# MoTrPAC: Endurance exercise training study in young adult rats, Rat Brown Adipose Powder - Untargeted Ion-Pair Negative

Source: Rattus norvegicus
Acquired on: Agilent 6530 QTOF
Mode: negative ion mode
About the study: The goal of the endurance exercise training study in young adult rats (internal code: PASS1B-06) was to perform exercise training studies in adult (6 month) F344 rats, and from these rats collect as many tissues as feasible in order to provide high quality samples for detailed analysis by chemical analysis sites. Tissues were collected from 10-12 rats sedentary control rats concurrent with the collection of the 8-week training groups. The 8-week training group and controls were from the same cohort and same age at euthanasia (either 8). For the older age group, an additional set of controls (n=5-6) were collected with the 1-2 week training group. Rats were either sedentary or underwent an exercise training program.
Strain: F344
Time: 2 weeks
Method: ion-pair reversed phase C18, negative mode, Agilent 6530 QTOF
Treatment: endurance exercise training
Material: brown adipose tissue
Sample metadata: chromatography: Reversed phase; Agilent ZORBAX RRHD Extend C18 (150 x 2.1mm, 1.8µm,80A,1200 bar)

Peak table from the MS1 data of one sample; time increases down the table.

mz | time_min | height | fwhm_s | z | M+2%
747.042 | 13.60 | 5.1e3 | 36 | - | -
771.044 | 13.60 | 4.7e3 | 46 | - | -
735.043 | 13.60 | 4.5e3 | 52 | - | -
545.007 | 13.60 | 4.3e3 | 9 | 1 | -
571.018 | 13.60 | 3.9e3 | 13 | - | -
803.052 | 13.60 | 3.8e3 | 22 | - | -
519.004 | 13.60 | 2.9e3 | 21 | - | -
788.056 | 13.60 | 2.6e3 | 45 | - | -
617.083 | 13.60 | 2.6e3 | 4 | - | -
655.035 | 13.62 | 5.8e3 | 37 | 1 | -
719.033 | 13.62 | 5.6e3 | 32 | - | -
699.034 | 13.62 | 5.1e3 | 50 | - | -
793.045 | 13.62 | 4.1e3 | 47 | - | -
694.041 | 13.62 | 3.4e3 | 49 | - | -
738.047 | 13.62 | 3.2e3 | 26 | - | -
754.056 | 13.62 | 3.1e3 | 15 | - | -
833.048 | 13.62 | 3.0e3 | 7 | - | -
456.999 | 13.62 | 2.9e3 | 20 | - | -
756.050 | 13.62 | 2.8e3 | 43 | - | -
487.002 | 13.62 | 2.6e3 | 18 | - | -
664.354 | 13.62 | 2.5e3 | 10 | - | -
786.052 | 13.62 | 2.5e3 | 12 | - | -
739.038 | 13.63 | 5.7e3 | 49 | 1 | -
551.010 | 13.63 | 4.3e3 | 17 | - | -
505.008 | 13.63 | 3.5e3 | 10 | - | -
734.049 | 13.63 | 3.4e3 | 36 | - | -
650.036 | 13.63 | 3.3e3 | 42 | - | -
696.036 | 13.63 | 3.0e3 | 47 | - | -
660.045 | 13.63 | 2.9e3 | 18 | - | -
680.044 | 13.63 | 2.9e3 | 26 | - | -
841.050 | 13.63 | 2.6e3 | 22 | - | -
602.022 | 13.63 | 2.6e3 | 19 | - | -
157.123 | 13.63 | 2.4e3 | 4 | - | -
715.038 | 13.65 | 6.2e3 | 47 | - | -
705.029 | 13.65 | 4.6e3 | 17 | - | -
445.200 | 13.65 | 4.2e3 | 4 | - | -
710.042 | 13.65 | 3.2e3 | 49 | - | -
688.041 | 13.65 | 3.2e3 | 42 | - | -
724.046 | 13.65 | 3.2e3 | 45 | - | -
748.049 | 13.65 | 3.1e3 | 42 | - | -
638.037 | 13.65 | 2.9e3 | 6 | - | -
770.053 | 13.65 | 2.9e3 | 48 | - | -
704.049 | 13.65 | 2.9e3 | 51 | - | -
808.055 | 13.65 | 2.6e3 | 24 | - | -
661.027 | 13.67 | 4.9e3 | 16 | - | -
473.267 | 13.67 | 4.1e3 | 7 | - | -
726.042 | 13.67 | 3.8e3 | 35 | - | -
430.291 | 13.67 | 3.4e3 | 7 | - | -
674.046 | 13.67 | 3.4e3 | 34 | - | -
708.042 | 13.67 | 3.4e3 | 51 | - | -
557.012 | 13.67 | 3.3e3 | 16 | - | -
650.022 | 13.67 | 3.1e3 | 18 | - | -
678.035 | 13.67 | 3.0e3 | 21 | - | -
744.048 | 13.67 | 2.7e3 | 6 | - | -
996.741 | 13.68 | 1.1e4 | 49 | - | -
362.159 | 13.68 | 8.9e3 | 5 | - | -
1166.696 | 13.68 | 7.5e3 | 42 | - | -
790.051 | 13.68 | 3.7e3 | 34 | - | -
501.006 | 13.68 | 3.2e3 | 8 | - | -
730.049 | 13.68 | 2.9e3 | 16 | - | -
750.054 | 13.68 | 2.9e3 | 27 | - | -
746.043 | 13.68 | 2.8e3 | 47 | - | -
686.050 | 13.68 | 2.8e3 | 8 | - | -
764.044 | 13.68 | 2.6e3 | 40 | - | -
804.053 | 13.68 | 2.5e3 | 43 | - | -
359.185 | 13.70 | 4.8e3 | 5 | - | -
563.011 | 13.70 | 3.2e3 | 4 | - | -
712.037 | 13.70 | 3.1e3 | 19 | - | -
762.046 | 13.70 | 2.9e3 | 44 | - | -
772.050 | 13.70 | 2.9e3 | 25 | - | -
794.053 | 13.70 | 2.5e3 | 25 | - | -
622.027 | 13.70 | 2.5e3 | 15 | - | -
826.044 | 13.70 | 2.4e3 | 8 | - | -
1081.719 | 13.72 | 8.7e3 | 45 | - | -
644.027 | 13.72 | 3.1e3 | 10 | - | -
780.050 | 13.72 | 2.8e3 | 33 | - | -
652.028 | 13.72 | 2.6e3 | 14 | - | -
782.053 | 13.72 | 2.6e3 | 43 | - | -
474.998 | 13.72 | 2.4e3 | 19 | - | -
729.033 | 13.73 | 4.3e3 | 13 | - | -
603.015 | 13.73 | 3.9e3 | 21 | - | -
500.251 | 13.73 | 2.9e3 | 4 | - | -
616.023 | 13.73 | 2.9e3 | 14 | - | -
734.040 | 13.73 | 2.8e3 | 14 | - | -
537.343 | 13.75 | 1.1e4 | 6 | 1 | -
653.020 | 13.75 | 4.5e3 | 13 | - | -
629.021 | 13.75 | 4.1e3 | 13 | - | -
611.016 | 13.75 | 3.5e3 | 13 | - | -
621.016 | 13.75 | 3.3e3 | 17 | - | -
702.032 | 13.75 | 2.9e3 | 7 | - | -
700.034 | 13.75 | 2.5e3 | 16 | - | -
868.065 | 13.77 | 4.9e3 | 55 | - | -
661.020 | 13.77 | 3.9e3 | 14 | - | -
589.013 | 13.77 | 3.6e3 | 15 | - | -
918.227 | 13.77 | 2.6e3 | 11 | - | -
838.543 | 13.78 | 8.9e3 | 7 | 1 | -
231.943 | 13.78 | 7.7e3 | 79 | - | -
525.343 | 13.78 | 6.9e3 | 5 | - | -
515.314 | 13.78 | 6.7e3 | 5 | - | -
796.495 | 13.78 | 4.9e3 | 5 | - | -
655.018 | 13.78 | 4.6e3 | 20 | - | -
782.480 | 13.78 | 4.4e3 | 6 | 1 | -
63.993 | 13.78 | 4.1e3 | 19 | - | -
639.022 | 13.78 | 3.3e3 | 12 | - | -
591.011 | 13.78 | 3.1e3 | 11 | - | -
776.046 | 13.78 | 2.9e3 | 46 | - | -
555.252 | 13.78 | 2.7e3 | 4 | - | -
563.020 | 13.78 | 2.5e3 | 7 | - | -
580.393 | 13.78 | 2.5e3 | 11 | - | -
567.389 | 13.78 | 2.5e3 | 4 | - | -
501.001 | 13.78 | 2.4e3 | 14 | - | -
831.048 | 13.78 | 2.4e3 | 11 | - | -
668.026 | 13.78 | 2.4e3 | 7 | - | -
141.017 | 13.80 | 6.4e3 | 9 | - | -
621.360 | 13.80 | 4.9e3 | 5 | - | -
671.029 | 13.80 | 3.6e3 | 10 | - | -
352.245 | 13.80 | 2.8e3 | 53 | - | -
712.412 | 13.80 | 2.7e3 | 9 | - | -
796.056 | 13.80 | 2.7e3 | 10 | - | -
798.053 | 13.80 | 2.6e3 | 34 | - | -
754.049 | 13.80 | 2.6e3 | 16 | - | -
819.051 | 13.80 | 2.6e3 | 10 | 1 | -
822.062 | 13.80 | 2.5e3 | 19 | - | -
734.052 | 13.80 | 2.5e3 | 14 | - | -
323.187 | 13.82 | 4.6e3 | 5 | - | -
280.159 | 13.82 | 4.5e3 | 60 | - | -
613.016 | 13.82 | 3.0e3 | 9 | - | -
760.051 | 13.82 | 2.7e3 | 16 | - | -
533.006 | 13.82 | 2.6e3 | 6 | - | -
834.054 | 13.82 | 2.5e3 | 46 | - | -
964.269 | 13.83 | 5.7e3 | 6 | - | -
674.030 | 13.83 | 2.7e3 | 7 | - | -
720.044 | 13.83 | 2.6e3 | 13 | - | -
988.267 | 13.85 | 4.1e3 | 7 | 1 | -
1010.248 | 13.85 | 2.4e3 | 4 | - | -
498.290 | 13.87 | 8.7e3 | 5 | 1 | -
496.305 | 13.87 | 7.2e3 | 6 | 1 | -
391.288 | 13.87 | 3.0e3 | 23 | - | -
911.007 | 13.87 | 2.4e3 | 19 | - | -
826.042 | 13.87 | 2.4e3 | 8 | - | -
1166.695 | 13.88 | 6.8e3 | 9 | - | -
472.256 | 13.88 | 3.0e3 | 20 | - | -
514.360 | 13.88 | 2.5e3 | 4 | - | -
287.121 | 13.90 | 1.3e4 | 5 | - | -
911.764 | 13.92 | 1.1e4 | 65 | - | -
996.740 | 13.92 | 1.0e4 | 10 | - | -
1081.718 | 13.92 | 9.0e3 | 9 | - | -
426.262 | 13.92 | 4.9e3 | 5 | - | -
1155.054 | 13.92 | 2.4e3 | 8 | - | -
475.284 | 13.93 | 6.7e3 | 5 | - | -
953.044 | 13.93 | 4.5e3 | 57 | - | -
1137.049 | 13.95 | 3.0e3 | 10 | - | -
1171.058 | 13.95 | 2.6e3 | 8 | - | -
391.271 | 14.02 | 2.7e3 | 17 | - | -
328.185 | 14.05 | 3.6e3 | 10 | - | -
1079.012 | 14.05 | 3.4e3 | 6 | - | -
1085.014 | 14.05 | 3.0e3 | 8 | - | -
472.245 | 14.05 | 2.8e3 | 6 | - | -
1075.004 | 14.05 | 2.7e3 | 11 | - | -
130.940 | 14.07 | 1.2e4 | 60 | - | -
1161.012 | 14.07 | 2.9e3 | 6 | - | -
1043.011 | 14.07 | 2.5e3 | 8 | - | -
231.934 | 14.08 | 7.2e3 | 38 | - | -
1114.996 | 14.08 | 3.7e3 | 34 | - | -
1119.014 | 14.08 | 3.0e3 | 8 | 1 | -
1197.016 | 14.08 | 2.8e3 | 7 | - | -
1027.005 | 14.08 | 2.6e3 | 13 | - | -
1021.009 | 14.08 | 2.5e3 | 7 | - | -
467.265 | 14.10 | 3.4e3 | 24 | - | -
1087.014 | 14.10 | 3.3e3 | 6 | - | -
1193.011 | 14.10 | 2.9e3 | 8 | - | -
1032.997 | 14.10 | 2.8e3 | 31 | - | -
1051.005 | 14.10 | 2.7e3 | 6 | - | -
1149.017 | 14.12 | 3.2e3 | 9 | - | -
1070.999 | 14.13 | 3.3e3 | 35 | - | -
996.695 | 14.15 | 1.2e4 | 18 | - | -
1166.999 | 14.15 | 3.8e3 | 24 | - | -
1141.003 | 14.15 | 3.5e3 | 31 | - | -
1088.993 | 14.15 | 3.4e3 | 27 | - | -
1189.000 | 14.15 | 3.3e3 | 26 | - | -
1049.009 | 14.15 | 3.0e3 | 8 | - | -
1099.008 | 14.15 | 2.9e3 | 13 | - | -
1030.992 | 14.15 | 2.9e3 | 28 | - | -
534.244 | 14.15 | 2.7e3 | 7 | - | -
938.987 | 14.15 | 2.4e3 | 34 | - | -
316.907 | 14.17 | 9.0e3 | 31 | - | -
1110.999 | 14.17 | 3.9e3 | 25 | - | -
1148.997 | 14.17 | 3.7e3 | 30 | - | -
1080.990 | 14.17 | 3.6e3 | 23 | - | -
1093.004 | 14.17 | 3.5e3 | 16 | - | -
1195.002 | 14.17 | 3.4e3 | 40 | - | -
1154.024 | 14.17 | 2.7e3 | 10 | - | -
1116.997 | 14.18 | 3.8e3 | 29 | - | -
1104.995 | 14.18 | 3.8e3 | 23 | - | -
1098.995 | 14.18 | 3.7e3 | 23 | - | -
1054.993 | 14.18 | 3.7e3 | 26 | 1 | -
1140.993 | 14.18 | 3.6e3 | 11 | - | -
1163.000 | 14.18 | 3.6e3 | 27 | - | -
1014.985 | 14.18 | 3.4e3 | 12 | - | -
1094.995 | 14.18 | 3.4e3 | 37 | - | -
1050.992 | 14.18 | 3.4e3 | 27 | - | -
1092.993 | 14.18 | 3.3e3 | 25 | - | -
1004.988 | 14.18 | 3.2e3 | 22 | - | -
1076.992 | 14.18 | 3.2e3 | 33 | - | -
402.279 | 14.18 | 3.2e3 | 34 | - | -
998.993 | 14.18 | 2.7e3 | 23 | - | -
1020.993 | 14.18 | 2.6e3 | 34 | - | -
488.222 | 14.18 | 2.4e3 | 4 | - | -
1016.251 | 14.20 | 4.6e3 | 7 | 1 | -
1122.964 | 14.20 | 4.5e3 | 8 | - | -
1184.998 | 14.20 | 3.9e3 | 26 | - | -
1124.998 | 14.20 | 3.8e3 | 37 | - | -
1074.995 | 14.20 | 3.6e3 | 26 | - | -
1150.997 | 14.20 | 3.5e3 | 18 | - | -
1181.006 | 14.20 | 3.3e3 | 35 | 1 | -
1064.988 | 14.20 | 3.2e3 | 11 | - | -
1104.005 | 14.20 | 3.1e3 | 39 | - | -
1044.989 | 14.20 | 2.9e3 | 11 | - | -
484.255 | 14.22 | 4.8e3 | 24 | 1 | -
283.124 | 14.22 | 4.7e3 | 8 | - | -
1136.998 | 14.22 | 3.8e3 | 29 | - | -
1132.998 | 14.22 | 3.7e3 | 30 | - | -
1160.998 | 14.22 | 3.6e3 | 29 | - | -
1052.994 | 14.22 | 3.5e3 | 32 | - | -
1139.001 | 14.22 | 3.5e3 | 5 | - | -
1072.995 | 14.22 | 3.5e3 | 36 | - | -
1156.997 | 14.22 | 3.5e3 | 22 | - | -
1042.993 | 14.22 | 3.3e3 | 25 | - | -
1068.995 | 14.22 | 3.2e3 | 28 | - | -
1058.993 | 14.22 | 3.1e3 | 28 | - | -
985.999 | 14.22 | 3.1e3 | 35 | - | -
694.925 | 14.22 | 3.1e3 | 4 | - | -
1028.991 | 14.22 | 3.0e3 | 27 | - | -
1062.990 | 14.22 | 3.0e3 | 21 | - | -
970.994 | 14.22 | 2.5e3 | 34 | - | -
553.277 | 14.23 | 4.3e3 | 4 | 1 | -
1174.998 | 14.23 | 3.8e3 | 25 | 1 | 83
544.258 | 14.23 | 3.6e3 | 28 | - | -
1120.996 | 14.23 | 3.6e3 | 37 | - | -
1126.998 | 14.23 | 3.4e3 | 35 | - | -
1100.998 | 14.23 | 3.3e3 | 27 | - | -
1158.997 | 14.23 | 3.3e3 | 26 | - | -
1078.996 | 14.23 | 3.3e3 | 29 | - | -
1096.997 | 14.23 | 3.1e3 | 36 | - | -
1081.999 | 14.23 | 2.8e3 | 9 | - | -
988.989 | 14.23 | 2.7e3 | 28 | - | -
1006.980 | 14.23 | 2.7e3 | 12 | - | -
1022.993 | 14.23 | 2.6e3 | 22 | - | -
586.251 | 14.23 | 2.5e3 | 5 | - | -
948.990 | 14.23 | 2.5e3 | 38 | - | -
983.961 | 14.25 | 6.5e3 | 21 | - | -
572.281 | 14.25 | 6.0e3 | 9 | - | -
1142.998 | 14.25 | 3.8e3 | 33 | - | -
1146.998 | 14.25 | 3.3e3 | 30 | - | -
1048.993 | 14.25 | 3.3e3 | 36 | - | -
1086.995 | 14.25 | 3.2e3 | 24 | - | -
1174.014 | 14.25 | 3.1e3 | 12 | - | -
1002.993 | 14.25 | 3.1e3 | 32 | - | -
1040.993 | 14.25 | 3.0e3 | 25 | - | -
1024.992 | 14.25 | 3.0e3 | 33 | - | -
1044.997 | 14.25 | 2.9e3 | 32 | - | -
993.999 | 14.25 | 2.9e3 | 42 | - | -
954.993 | 14.25 | 2.8e3 | 18 | - | -
1000.993 | 14.25 | 2.7e3 | 21 | - | -
994.982 | 14.25 | 2.5e3 | 7 | - | -
911.721 | 14.27 | 1.2e4 | 18 | - | -
132.919 | 14.27 | 4.9e3 | 51 | - | -
1048.003 | 14.27 | 4.5e3 | 29 | - | -
1128.999 | 14.27 | 4.0e3 | 32 | - | -
1038.986 | 14.27 | 3.9e3 | 28 | - | -
1102.993 | 14.27 | 3.9e3 | 23 | - | -
1112.993 | 14.27 | 3.9e3 | 22 | 1 | -
1171.000 | 14.27 | 3.7e3 | 26 | - | -
1155.000 | 14.27 | 3.7e3 | 20 | - | -
1190.999 | 14.27 | 3.5e3 | 15 | - | -
1134.998 | 14.27 | 3.5e3 | 28 | 1 | -
583.256 | 14.27 | 3.5e3 | 5 | - | -
1152.009 | 14.27 | 3.5e3 | 34 | - | -
1145.002 | 14.27 | 3.5e3 | 24 | - | -
1084.995 | 14.27 | 3.3e3 | 31 | - | -
1032.004 | 14.27 | 3.2e3 | 33 | - | -
1090.994 | 14.27 | 3.1e3 | 28 | - | -
957.997 | 14.27 | 2.7e3 | 33 | - | -
978.985 | 14.27 | 2.7e3 | 23 | - | -
1014.994 | 14.27 | 2.5e3 | 25 | - | -
415.334 | 14.27 | 2.5e3 | 11 | - | -
929.993 | 14.27 | 2.4e3 | 30 | - | -
992.256 | 14.28 | 5.5e3 | 8 | 1 | 22
1196.011 | 14.28 | 3.9e3 | 45 | - | -
1168.996 | 14.28 | 3.8e3 | 18 | - | -
1182.999 | 14.28 | 3.6e3 | 30 | - | -
1076.009 | 14.28 | 3.5e3 | 23 | - | -
1138.996 | 14.28 | 3.5e3 | 19 | - | -
1180.997 | 14.28 | 3.5e3 | 15 | - | -
516.232 | 14.28 | 3.4e3 | 6 | - | -
295.214 | 14.28 | 3.2e3 | 6 | - | -
1186.013 | 14.28 | 3.2e3 | 38 | - | -
1194.014 | 14.28 | 3.1e3 | 41 | - | -
1030.006 | 14.28 | 3.1e3 | 19 | - | -
1034.996 | 14.28 | 3.0e3 | 32 | - | -
1018.992 | 14.28 | 2.9e3 | 28 | 1 | -
1056.996 | 14.28 | 2.9e3 | 36 | - | -
1018.004 | 14.28 | 2.9e3 | 34 | - | -
1008.989 | 14.28 | 2.8e3 | 29 | - | -
972.990 | 14.28 | 2.8e3 | 25 | - | -
1012.988 | 14.28 | 2.8e3 | 36 | - | -
939.997 | 14.28 | 2.7e3 | 28 | - | -
1032.987 | 14.28 | 2.7e3 | 12 | - | -
910.969 | 14.28 | 2.7e3 | 37 | - | -
986.983 | 14.28 | 2.6e3 | 24 | - | -
976.985 | 14.28 | 2.4e3 | 16 | - | -
434.267 | 14.30 | 6.6e3 | 6 | - | -
952.997 | 14.30 | 5.6e3 | 21 | - | -
1098.005 | 14.30 | 3.9e3 | 36 | - | -
1164.998 | 14.30 | 3.7e3 | 29 | 1 | -
1178.996 | 14.30 | 3.6e3 | 27 | - | -
989.997 | 14.30 | 3.5e3 | 31 | 1 | 81
1186.999 | 14.30 | 3.5e3 | 29 | 1 | -
1100.007 | 14.30 | 3.5e3 | 34 | - | -
1060.993 | 14.30 | 3.4e3 | 29 | - | -
1150.009 | 14.30 | 3.4e3 | 33 | - | -
1046.992 | 14.30 | 3.3e3 | 29 | - | -
1082.004 | 14.30 | 3.2e3 | 40 | - | -
965.996 | 14.30 | 2.8e3 | 32 | - | -
996.988 | 14.30 | 2.8e3 | 22 | - | -
918.983 | 14.30 | 2.4e3 | 15 | - | -
1037.986 | 14.32 | 6.5e3 | 37 | - | -
980.986 | 14.32 | 4.5e3 | 42 | - | -
1197.000 | 14.32 | 4.1e3 | 28 | - | -
1138.009 | 14.32 | 3.8e3 | 38 | - | -
1080.005 | 14.32 | 3.8e3 | 37 | - | -
1094.009 | 14.32 | 3.7e3 | 36 | - | -
1168.009 | 14.32 | 3.7e3 | 33 | - | -
1066.994 | 14.32 | 3.6e3 | 26 | 1 | -
1086.006 | 14.32 | 3.6e3 | 34 | - | -
1090.004 | 14.32 | 3.5e3 | 34 | - | -
1148.008 | 14.32 | 3.5e3 | 34 | - | -
1102.005 | 14.32 | 3.5e3 | 37 | - | -
1154.007 | 14.32 | 3.4e3 | 39 | - | -
1026.000 | 14.32 | 3.2e3 | 37 | - | -
1009.998 | 14.32 | 3.1e3 | 38 | - | -
975.996 | 14.32 | 3.0e3 | 32 | - | -
992.989 | 14.32 | 2.8e3 | 25 | - | -
456.289 | 14.32 | 2.5e3 | 6 | - | -
266.201 | 14.33 | 6.4e3 | 5 | - | -
1122.977 | 14.33 | 4.9e3 | 35 | - | -
527.294 | 14.33 | 4.3e3 | 5 | - | -
329.193 | 14.33 | 4.0e3 | 3 | - | -
1192.999 | 14.33 | 3.9e3 | 30 | - | -
1164.011 | 14.33 | 3.6e3 | 33 | - | -
468.263 | 14.33 | 3.5e3 | 21 | - | -
1092.006 | 14.33 | 3.5e3 | 36 | - | -
1126.006 | 14.33 | 3.5e3 | 32 | - | -
1120.007 | 14.33 | 3.4e3 | 15 | - | -
1131.001 | 14.33 | 3.4e3 | 30 | 1 | -
1112.011 | 14.33 | 3.3e3 | 39 | - | -
1118.009 | 14.33 | 3.2e3 | 43 | - | -
1066.003 | 14.33 | 3.2e3 | 40 | - | -
1016.991 | 14.33 | 3.2e3 | 23 | - | -
1007.999 | 14.33 | 3.1e3 | 36 | - | -
1156.010 | 14.33 | 3.0e3 | 35 | - | -
1058.010 | 14.33 | 2.9e3 | 14 | - | -
969.998 | 14.33 | 2.7e3 | 38 | - | -
498.274 | 14.33 | 2.7e3 | 12 | - | -
911.989 | 14.33 | 2.5e3 | 29 | 1 | 101
972.233 | 14.35 | 5.8e3 | 8 | 1 | -
1106.006 | 14.35 | 3.8e3 | 34 | - | -
1124.002 | 14.35 | 3.8e3 | 36 | - | -
1088.005 | 14.35 | 3.7e3 | 39 | - | -
1044.003 | 14.35 | 3.6e3 | 42 | - | -
1016.000 | 14.35 | 3.5e3 | 31 | - | -
1003.998 | 14.35 | 3.5e3 | 39 | - | -
1174.005 | 14.35 | 3.4e3 | 35 | - | -
1058.001 | 14.35 | 3.3e3 | 24 | - | -
995.990 | 14.35 | 3.3e3 | 34 | 1 | 92
1074.005 | 14.35 | 3.3e3 | 38 | - | -
1158.008 | 14.35 | 3.3e3 | 44 | 1 | -
1108.007 | 14.35 | 3.1e3 | 37 | - | -
954.000 | 14.35 | 3.0e3 | 29 | 1 | 82
947.996 | 14.35 | 2.7e3 | 28 | - | -
959.998 | 14.35 | 2.6e3 | 33 | - | -
744.924 | 14.37 | 3.7e3 | 5 | - | -
1134.008 | 14.37 | 3.7e3 | 39 | - | -
1034.002 | 14.37 | 3.6e3 | 38 | - | -
1060.003 | 14.37 | 3.5e3 | 32 | - | -
1072.006 | 14.37 | 3.5e3 | 42 | - | -
1040.001 | 14.37 | 3.4e3 | 33 | - | -
1096.007 | 14.37 | 3.3e3 | 43 | - | -
1028.000 | 14.37 | 3.3e3 | 33 | - | -
1116.004 | 14.37 | 3.2e3 | 37 | - | -
1036.005 | 14.37 | 3.2e3 | 38 | - | -
1190.012 | 14.37 | 3.1e3 | 46 | 1 | 97
973.997 | 14.37 | 3.0e3 | 30 | - | -
951.995 | 14.37 | 2.6e3 | 35 | - | -
945.995 | 14.37 | 2.6e3 | 35 | - | -
994.215 | 14.37 | 2.4e3 | 8 | - | -
979.981 | 14.38 | 1.3e4 | 42 | - | -
529.331 | 14.38 | 1.0e4 | 5 | 1 | -
1122.009 | 14.38 | 3.5e3 | 43 | - | -
1180.008 | 14.38 | 3.4e3 | 38 | - | -
